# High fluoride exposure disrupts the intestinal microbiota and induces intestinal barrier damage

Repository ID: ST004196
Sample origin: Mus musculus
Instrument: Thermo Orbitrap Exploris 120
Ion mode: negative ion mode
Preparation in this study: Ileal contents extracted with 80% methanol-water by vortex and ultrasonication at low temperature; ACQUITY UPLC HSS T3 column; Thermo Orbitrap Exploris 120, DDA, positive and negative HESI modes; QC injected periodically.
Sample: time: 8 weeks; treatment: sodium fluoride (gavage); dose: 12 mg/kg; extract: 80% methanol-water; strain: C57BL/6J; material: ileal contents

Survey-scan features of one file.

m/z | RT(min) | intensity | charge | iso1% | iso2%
835.244 | 3.86 | 6.8e5 | - | - | -
932.407 | 3.86 | 6.2e5 | - | - | -
393.064 | 3.86 | 6.0e5 | - | - | -
692.333 | 3.86 | 4.0e5 | - | - | -
587.233 | 3.86 | 3.8e5 | - | - | -
948.404 | 3.86 | 1.8e6 | 1 | 51 | 24
751.131 | 3.86 | 9.2e5 | 1 | 48 | -
598.264 | 3.86 | 8.4e5 | - | - | -
409.106 | 3.86 | 8.2e5 | - | - | -
864.293 | 3.86 | 6.1e5 | 1 | 47 | -
389.163 | 3.86 | 3.5e5 | - | - | -
253.050 | 3.87 | 2.8e6 | 1 | 17 | -
349.001 | 3.87 | 1.9e6 | 1 | 17 | -
231.123 | 3.87 | 1.2e6 | - | - | -
132.571 | 3.87 | 6.2e5 | - | - | -
297.614 | 3.87 | 4.8e5 | - | - | -
275.186 | 3.87 | 4.1e5 | - | - | -
513.232 | 3.87 | 4.6e5 | - | - | -
555.154 | 3.87 | 4.1e5 | - | - | -
851.111 | 3.88 | 2.9e6 | 1 | 45 | 19
337.038 | 3.88 | 2.7e6 | - | - | -
935.222 | 3.88 | 9.5e5 | 1 | 60 | -
268.038 | 3.88 | 4.1e5 | - | - | -
646.325 | 3.88 | 4.0e5 | - | - | -
234.056 | 3.88 | 4.0e5 | - | - | -
776.149 | 3.88 | 9.2e5 | 2 | 66 | -
353.066 | 3.88 | 6.4e5 | - | - | -
701.367 | 3.88 | 6.0e5 | - | - | -
381.100 | 3.88 | 4.2e5 | - | - | -
553.074 | 3.88 | 2.8e6 | 1 | 27 | 32
311.055 | 3.88 | 2.4e6 | 1 | 17 | -
580.094 | 3.88 | 1.0e6 | - | - | -
881.122 | 3.88 | 1.0e6 | 1 | 70 | -
379.211 | 3.88 | 8.3e5 | - | - | -
654.299 | 3.88 | 8.0e5 | - | - | -
585.084 | 3.88 | 6.0e5 | - | - | -
577.119 | 3.88 | 4.5e5 | - | - | -
832.324 | 3.89 | 2.1e6 | 2 | 64 | -
419.191 | 3.89 | 8.5e5 | - | - | -
348.148 | 3.89 | 7.0e5 | - | - | -
338.041 | 3.89 | 4.2e5 | - | - | -
861.917 | 3.89 | 3.8e5 | 2 | 81 | -
297.118 | 3.89 | 1.8e6 | - | - | -
304.614 | 3.89 | 1.8e6 | - | - | -
373.186 | 3.89 | 1.6e6 | - | - | -
553.653 | 3.89 | 1.3e6 | 2 | 55 | -
345.227 | 3.89 | 1.2e6 | - | - | -
838.914 | 3.89 | 8.4e5 | 2 | 89 | -
477.102 | 3.89 | 6.0e5 | - | - | -
283.061 | 3.89 | 5.9e5 | - | - | -
591.260 | 3.89 | 5.4e5 | 2 | 81 | -
335.023 | 3.90 | 1.2e6 | - | - | -
377.195 | 3.90 | 8.9e5 | - | - | -
334.141 | 3.90 | 8.7e5 | - | - | -
429.212 | 3.90 | 7.1e5 | - | - | -
293.593 | 3.90 | 3.5e5 | 2 | 46 | -
698.306 | 3.90 | 2.4e6 | 2 | 60 | -
286.603 | 3.90 | 1.7e6 | 2 | 30 | -
235.064 | 3.90 | 5.1e5 | - | - | -
721.309 | 3.90 | 4.2e5 | 2 | 82 | -
647.309 | 3.91 | 7.8e5 | 2 | 49 | -
73.372 | 3.91 | 6.3e5 | - | - | -
563.381 | 3.91 | 6.0e5 | 1 | 42 | -
573.273 | 3.91 | 5.7e5 | - | - | -
668.287 | 3.91 | 5.0e5 | - | - | -
374.163 | 3.91 | 4.7e5 | - | - | -
302.598 | 3.91 | 3.5e5 | - | - | -
295.599 | 3.91 | 2.3e6 | - | - | -
469.265 | 3.91 | 1.6e6 | 1 | 26 | -
447.129 | 3.91 | 9.0e5 | 1 | 26 | -
670.312 | 3.91 | 8.7e5 | 2 | 89 | -
347.206 | 3.91 | 5.6e5 | - | - | -
239.128 | 3.91 | 5.0e5 | - | - | -
333.639 | 3.92 | 2.8e6 | 1 | 11 | -
525.302 | 3.92 | 1.1e6 | 1 | 21 | -
494.288 | 3.92 | 1.0e6 | 1 | 29 | -
439.160 | 3.92 | 5.6e5 | - | - | -
317.069 | 3.92 | 4.1e5 | - | - | -
128.010 | 3.92 | 4.0e5 | - | - | -
582.775 | 3.92 | 3.6e5 | - | - | -
361.222 | 3.92 | 6.2e5 | - | - | -
451.255 | 3.92 | 4.1e5 | - | - | -
977.443 | 3.92 | 3.9e5 | - | - | -
189.858 | 3.92 | 3.7e5 | - | - | -
542.272 | 3.92 | 3.4e5 | - | - | -
466.291 | 3.93 | 1.0e6 | 1 | 23 | -
208.495 | 3.93 | 7.6e5 | - | - | -
635.267 | 3.93 | 6.5e5 | - | - | -
164.836 | 3.93 | 5.9e5 | - | - | -
360.092 | 3.93 | 3.6e5 | - | - | -
197.807 | 3.93 | 1.8e6 | - | - | -
162.839 | 3.93 | 1.7e6 | - | - | -
160.842 | 3.93 | 1.6e6 | - | - | -
375.165 | 3.93 | 1.6e6 | - | - | -
199.804 | 3.93 | 9.6e5 | - | - | -
381.227 | 3.93 | 9.1e5 | - | - | -
296.100 | 3.93 | 8.4e5 | - | - | -
481.220 | 3.94 | 2.3e6 | - | - | -
195.810 | 3.94 | 1.4e6 | - | - | -
525.271 | 3.94 | 1.0e6 | - | - | -
645.287 | 3.94 | 6.8e5 | - | - | -
296.110 | 3.94 | 6.5e5 | - | - | -
421.153 | 3.94 | 4.7e5 | - | - | -
507.272 | 3.94 | 4.1e5 | - | - | -
368.116 | 3.94 | 3.5e5 | - | - | -
467.213 | 3.94 | 1.7e6 | - | - | -
508.236 | 3.94 | 1.6e6 | - | - | -
215.001 | 3.94 | 1.3e6 | - | - | -
544.293 | 3.94 | 8.2e5 | - | - | -
582.272 | 3.95 | 2.2e6 | - | - | -
555.280 | 3.95 | 1.5e6 | - | - | -
393.194 | 3.95 | 2.2e6 | - | - | -
496.274 | 3.95 | 9.5e5 | - | - | -
614.207 | 3.96 | 2.0e6 | - | - | -
288.619 | 3.96 | 1.7e6 | - | - | -
524.232 | 3.96 | 1.1e6 | - | - | -
590.210 | 3.97 | 2.9e6 | - | - | -
221.085 | 3.97 | 1.7e6 | - | - | -
389.162 | 3.98 | 1.7e6 | - | - | -
513.251 | 3.99 | 2.3e6 | - | - | -
519.288 | 3.99 | 2.4e6 | - | - | -
485.275 | 4.01 | 2.2e6 | - | - | -
128.697 | 4.01 | 1.5e6 | - | - | -
484.238 | 4.02 | 2.4e6 | - | - | -
128.823 | 4.02 | 3.0e6 | - | - | -
614.207 | 4.02 | 2.3e6 | - | - | -
75.149 | 4.03 | 2.5e6 | - | - | -
207.050 | 4.03 | 1.4e6 | - | - | -
323.039 | 4.05 | 2.7e6 | - | - | -
323.049 | 4.05 | 1.6e6 | - | - | -
389.163 | 4.05 | 1.6e6 | - | - | -
75.009 | 4.06 | 1.7e6 | - | - | -
866.343 | 4.07 | 1.7e6 | - | - | -
128.319 | 4.08 | 2.6e6 | - | - | -
269.045 | 4.08 | 2.4e6 | - | - | -
128.065 | 4.08 | 2.0e6 | - | - | -
352.121 | 4.10 | 1.7e6 | - | - | -
353.049 | 4.10 | 2.3e6 | - | - | -
513.336 | 4.10 | 2.2e6 | - | - | -
366.101 | 4.11 | 2.8e6 | - | - | -
356.152 | 4.11 | 1.5e6 | - | - | -
458.275 | 4.11 | 1.5e6 | - | - | -
289.120 | 4.11 | 1.4e6 | - | - | -
296.606 | 4.12 | 1.9e6 | - | - | -
87.009 | 4.12 | 1.8e6 | - | - | -
511.960 | 4.13 | 2.1e6 | - | - | -
499.316 | 4.13 | 9.6e5 | - | - | -
590.209 | 4.13 | 8.4e5 | - | - | -
501.287 | 4.14 | 2.7e6 | - | - | -
498.241 | 4.14 | 1.3e6 | - | - | -
377.069 | 4.15 | 2.0e6 | - | - | -
162.839 | 4.15 | 1.7e6 | - | - | -
936.549 | 4.15 | 1.6e6 | 1 | 87 | -
345.227 | 4.15 | 8.1e5 | - | - | -
208.495 | 4.15 | 2.0e6 | - | - | -
136.891 | 4.15 | 7.2e5 | - | - | -
660.198 | 4.15 | 6.2e5 | - | - | -
491.285 | 4.16 | 1.5e6 | - | - | -
187.860 | 4.16 | 8.1e5 | - | - | -
496.297 | 4.16 | 5.9e5 | - | - | -
423.274 | 4.16 | 2.4e6 | - | - | -
207.051 | 4.17 | 1.3e6 | - | - | -
161.045 | 4.17 | 1.2e6 | - | - | -
494.311 | 4.17 | 1.1e6 | - | - | -
572.324 | 4.17 | 9.0e5 | - | - | -
364.179 | 4.17 | 8.4e5 | - | - | -
304.614 | 4.17 | 7.9e5 | - | - | -
532.280 | 4.17 | 7.4e5 | - | - | -
199.996 | 4.17 | 1.8e6 | - | - | -
508.757 | 4.17 | 1.0e6 | - | - | -
543.264 | 4.17 | 7.6e5 | - | - | -
343.212 | 4.17 | 6.0e5 | - | - | -
544.257 | 4.17 | 2.1e6 | - | - | -
500.267 | 4.17 | 2.1e6 | 1 | 39 | -
208.991 | 4.17 | 1.2e6 | - | - | -
423.644 | 4.17 | 1.0e6 | - | - | -
112.985 | 4.17 | 8.7e5 | - | - | -
153.868 | 4.17 | 6.2e5 | - | - | -
525.271 | 4.17 | 6.1e5 | - | - | -
129.019 | 4.17 | 5.7e5 | - | - | -
493.300 | 4.17 | 5.7e5 | - | - | -
378.073 | 4.17 | 5.4e5 | - | - | -
215.001 | 4.18 | 1.6e6 | - | - | -
367.212 | 4.18 | 4.4e5 | - | - | -
243.061 | 4.18 | 4.4e5 | - | - | -
155.865 | 4.18 | 4.3e5 | - | - | -
573.330 | 4.18 | 3.8e5 | - | - | -
458.275 | 4.18 | 2.6e6 | 1 | 27 | -
199.805 | 4.18 | 1.7e6 | - | - | -
236.096 | 4.18 | 9.5e5 | - | - | -
567.263 | 4.18 | 6.9e5 | - | - | -
119.035 | 4.18 | 4.0e5 | - | - | -
663.374 | 4.19 | 2.6e6 | 1 | 47 | -
448.236 | 4.19 | 1.8e6 | - | - | -
639.298 | 4.19 | 1.8e6 | 1 | 50 | -
526.283 | 4.19 | 1.0e6 | - | - | -
583.312 | 4.19 | 6.9e5 | - | - | -
509.259 | 4.19 | 6.7e5 | - | - | -
616.221 | 4.19 | 6.5e5 | - | - | -
628.805 | 4.19 | 5.9e5 | - | - | -
74.154 | 4.19 | 5.2e5 | - | - | -
636.297 | 4.19 | 4.4e5 | - | - | -
660.340 | 4.19 | 2.6e6 | 1 | 44 | -
421.258 | 4.19 | 1.4e6 | - | - | -
129.055 | 4.19 | 8.6e5 | - | - | -
663.339 | 4.19 | 4.9e5 | - | - | -
362.163 | 4.19 | 4.3e5 | - | - | -
241.107 | 4.19 | 4.2e5 | - | - | -
677.354 | 4.20 | 2.8e6 | 1 | 32 | -
134.894 | 4.20 | 2.5e6 | - | - | -
544.293 | 4.20 | 1.7e6 | - | - | -
287.611 | 4.20 | 2.5e6 | - | - | -
116.928 | 4.20 | 2.4e6 | - | - | -
201.113 | 4.20 | 9.8e5 | - | - | -
288.619 | 4.21 | 2.2e6 | - | - | -
391.189 | 4.21 | 2.0e6 | - | - | -
100.933 | 4.22 | 2.1e6 | - | - | -
997.586 | 4.22 | 1.9e6 | - | - | -
418.226 | 4.23 | 2.1e6 | - | - | -
516.340 | 4.24 | 1.5e6 | - | - | -
410.192 | 4.24 | 2.0e6 | - | - | -
128.820 | 4.24 | 2.1e6 | - | - | -
554.262 | 4.25 | 2.2e6 | - | - | -
519.288 | 4.27 | 3.0e6 | - | - | -
512.243 | 4.28 | 2.4e6 | - | - | -
418.226 | 4.28 | 1.5e6 | - | - | -
496.249 | 4.29 | 2.4e6 | - | - | -
979.589 | 4.29 | 1.5e6 | - | - | -
389.162 | 4.31 | 2.0e6 | - | - | -
515.208 | 4.31 | 1.9e6 | - | - | -
554.262 | 4.31 | 2.2e6 | - | - | -
287.611 | 4.31 | 2.1e6 | - | - | -
208.495 | 4.31 | 2.0e6 | - | - | -
408.176 | 4.31 | 1.5e6 | - | - | -
350.005 | 4.31 | 1.3e6 | - | - | -
598.213 | 4.31 | 2.7e6 | 1 | 52 | -
221.085 | 4.32 | 2.1e6 | - | - | -
527.267 | 4.32 | 1.5e6 | - | - | -
528.264 | 4.32 | 1.8e6 | 2 | 49 | -
554.763 | 4.32 | 1.5e6 | - | - | -
465.224 | 4.33 | 1.4e6 | - | - | -
199.996 | 4.33 | 1.7e6 | - | - | -
161.045 | 4.33 | 1.1e6 | - | - | -
996.497 | 4.34 | 2.3e6 | - | - | -
128.823 | 4.34 | 1.0e6 | - | - | -
288.113 | 4.34 | 7.7e5 | - | - | -
596.238 | 4.35 | 2.2e6 | - | - | -
537.723 | 4.35 | 2.0e6 | 2 | 80 | -
582.272 | 4.35 | 1.8e6 | - | - | -
649.395 | 4.35 | 1.6e6 | - | - | -
468.216 | 4.35 | 7.2e5 | - | - | -
550.282 | 4.35 | 2.2e6 | 1 | 41 | -
415.195 | 4.35 | 1.5e6 | - | - | -
487.235 | 4.35 | 1.4e6 | - | - | -
984.500 | 4.35 | 6.3e5 | - | - | -
162.839 | 4.35 | 5.1e5 | - | - | -
298.617 | 4.36 | 1.1e6 | - | - | -
441.176 | 4.36 | 5.8e5 | - | - | -
469.207 | 4.36 | 1.7e6 | - | - | -
662.214 | 4.36 | 8.3e5 | - | - | -
703.326 | 4.37 | 1.2e6 | 1 | 56 | -
918.561 | 4.37 | 1.0e6 | - | - | -
639.298 | 4.37 | 1.0e6 | - | - | -
387.201 | 4.37 | 4.0e5 | - | - | -
440.264 | 4.37 | 3.9e5 | - | - | -
329.233 | 4.37 | 2.3e6 | 1 | 18 | -
469.734 | 4.37 | 9.1e5 | - | - | -
473.257 | 4.37 | 8.0e5 | - | - | -
526.283 | 4.37 | 7.6e5 | - | - | -
616.221 | 4.37 | 6.5e5 | - | - | -
361.201 | 4.37 | 5.8e5 | - | - | -
479.736 | 4.37 | 5.6e5 | - | - | -
417.212 | 4.37 | 5.2e5 | - | - | -
623.342 | 4.37 | 4.9e5 | - | - | -
533.301 | 4.37 | 4.2e5 | - | - | -
429.212 | 4.38 | 2.2e6 | - | - | -
498.754 | 4.38 | 1.0e6 | - | - | -
304.614 | 4.38 | 7.4e5 | - | - | -
460.728 | 4.38 | 7.4e5 | - | - | -
74.154 | 4.38 | 4.4e5 | - | - | -
160.842 | 4.38 | 4.3e5 | - | - | -
255.821 | 4.38 | 4.0e5 | - | - | -
295.102 | 4.38 | 1.3e6 | - | - | -
478.317 | 4.38 | 9.5e5 | - | - | -
155.865 | 4.38 | 8.8e5 | - | - | -
408.223 | 4.38 | 5.5e5 | - | - | -
464.300 | 4.38 | 4.4e5 | - | - | -
411.239 | 4.38 | 4.3e5 | - | - | -
938.564 | 4.38 | 4.1e5 | - | - | -
213.976 | 4.38 | 3.8e5 | - | - | -
510.290 | 4.39 | 1.6e6 | 1 | 30 | -
649.358 | 4.39 | 1.6e6 | 1 | 39 | -
439.280 | 4.39 | 1.1e6 | - | - | -
701.310 | 4.39 | 6.4e5 | - | - | -
566.275 | 4.39 | 5.9e5 | - | - | -
296.588 | 4.39 | 5.3e5 | - | - | -
369.227 | 4.39 | 4.0e5 | - | - | -
193.099 | 4.39 | 4.0e5 | - | - | -
173.926 | 4.39 | 3.4e5 | - | - | -
503.249 | 4.39 | 8.5e5 | - | - | -
423.274 | 4.39 | 7.9e5 | - | - | -
502.290 | 4.39 | 5.4e5 | - | - | -
553.337 | 4.39 | 1.7e6 | 1 | 37 | -
498.336 | 4.39 | 1.3e6 | - | - | -
542.314 | 4.39 | 1.0e6 | 1 | 43 | -
208.992 | 4.39 | 9.4e5 | - | - | -
485.220 | 4.39 | 8.1e5 | - | - | -
599.342 | 4.39 | 7.9e5 | 1 | 54 | -
609.362 | 4.39 | 7.1e5 | - | - | -
839.896 | 4.39 | 5.3e5 | - | - | -
346.578 | 4.39 | 5.3e5 | - | - | -
583.252 | 4.39 | 4.2e5 | - | - | -
416.995 | 4.39 | 3.8e5 | - | - | -
128.035 | 4.39 | 3.8e5 | - | - | -
532.301 | 4.40 | 2.0e6 | - | - | -
551.757 | 4.40 | 9.3e5 | 2 | 82 | -
936.549 | 4.40 | 7.3e5 | - | - | -
605.755 | 4.40 | 7.0e5 | 2 | 70 | -
647.341 | 4.40 | 1.6e6 | - | - | -
498.325 | 4.40 | 1.1e6 | - | - | -
112.985 | 4.40 | 7.9e5 | - | - | -
544.274 | 4.40 | 5.4e5 | 2 | 84 | -
567.317 | 4.40 | 5.0e5 | - | - | -
993.606 | 4.40 | 4.9e5 | - | - | -
997.585 | 4.40 | 4.6e5 | - | - | -
124.573 | 4.40 | 3.6e5 | - | - | -
387.148 | 4.40 | 3.4e5 | - | - | -
582.247 | 4.41 | 1.3e6 | 2 | 70 | -
508.274 | 4.41 | 1.3e6 | - | - | -
467.241 | 4.41 | 1.2e6 | - | - | -
547.293 | 4.41 | 1.1e6 | - | - | -
421.259 | 4.41 | 9.5e5 | 1 | 29 | -
479.300 | 4.41 | 8.0e5 | 1 | 39 | -
279.766 | 4.41 | 7.5e5 | - | - | -
514.589 | 4.41 | 5.3e5 | - | - | -
281.763 | 4.41 | 3.7e5 | - | - | -
599.216 | 4.41 | 1.0e6 | 1 | 33 | -
117.019 | 4.41 | 6.1e5 | - | - | -
677.352 | 4.41 | 5.5e5 | - | - | -
341.196 | 4.41 | 4.8e5 | - | - | -
920.553 | 4.41 | 4.1e5 | - | - | -
277.770 | 4.42 | 8.4e5 | - | - | -
648.346 | 4.42 | 6.8e5 | - | - | -
215.129 | 4.42 | 4.5e5 | - | - | -
402.232 | 4.42 | 9.7e5 | 1 | 29 | -
548.297 | 4.42 | 4.0e5 | - | - | -
257.819 | 4.42 | 3.6e5 | - | - | -
493.316 | 4.42 | 3.6e5 | - | - | -
415.178 | 4.42 | 3.4e5 | - | - | -
407.279 | 4.43 | 2.1e6 | 1 | 32 | -
555.319 | 4.43 | 1.2e6 | - | - | -
605.252 | 4.43 | 1.1e6 | - | - | -
675.337 | 4.43 | 6.5e5 | - | - | -
922.569 | 4.43 | 5.3e5 | 1 | 51 | -
840.397 | 4.43 | 5.2e5 | - | - | -
391.248 | 4.43 | 5.0e5 | - | - | -
483.258 | 4.43 | 4.0e5 | - | - | -
583.275 | 4.43 | 3.6e5 | - | - | -
469.280 | 4.43 | 2.9e6 | 1 | 26 | -
543.262 | 4.43 | 2.1e6 | - | - | -
570.339 | 4.43 | 6.4e5 | - | - | -
511.327 | 4.43 | 3.7e5 | - | - | -
485.276 | 4.43 | 3.4e5 | - | - | -
394.243 | 4.44 | 2.0e6 | 1 | 21 | -
129.055 | 4.44 | 8.7e5 | - | - | -
500.759 | 4.44 | 8.3e5 | 2 | 48 | -
830.544 | 4.44 | 6.3e5 | 1 | 48 | -
201.802 | 4.44 | 5.7e5 | - | - | -
508.757 | 4.44 | 5.7e5 | - | - | -
416.246 | 4.44 | 3.6e5 | - | - | -
462.744 | 4.44 | 2.2e6 | 2 | 47 | -
367.225 | 4.44 | 1.9e6 | 1 | 23 | 36
153.868 | 4.44 | 1.1e6 | - | - | -
431.173 | 4.44 | 1.0e6 | 1 | 25 | -
548.244 | 4.44 | 7.6e5 | - | - | -
225.061 | 4.44 | 6.9e5 | - | - | -
589.258 | 4.44 | 6.0e5 | - | - | -
429.886 | 4.44 | 4.6e5 | - | - | -
456.112 | 4.44 | 3.7e5 | - | - | -
495.333 | 4.44 | 3.6e5 | - | - | -
193.815 | 4.44 | 3.5e5 | - | - | -
676.341 | 4.44 | 3.4e5 | - | - | -
552.300 | 4.45 | 2.7e6 | 1 | 35 | -
530.285 | 4.45 | 2.2e6 | - | - | -
286.603 | 4.45 | 1.8e6 | 2 | 38 | -
427.316 | 4.45 | 8.9e5 | - | - | -
431.642 | 4.45 | 7.2e5 | 2 | 67 | -
317.160 | 4.45 | 6.6e5 | - | - | -
555.778 | 4.45 | 4.1e5 | - | - | -
494.085 | 4.45 | 4.1e5 | - | - | -
363.217 | 4.45 | 3.8e5 | - | - | -
413.256 | 4.45 | 3.7e5 | - | - | -
535.271 | 4.45 | 3.7e5 | - | - | -
445.244 | 4.45 | 3.7e5 | - | - | -
449.184 | 4.45 | 3.4e5 | - | - | -
556.330 | 4.45 | 2.4e6 | - | - | -
517.316 | 4.45 | 2.4e6 | 1 | 47 | -
432.644 | 4.45 | 3.6e5 | - | - | -
612.763 | 4.45 | 3.5e5 | - | - | -
401.217 | 4.46 | 6.1e5 | - | - | -
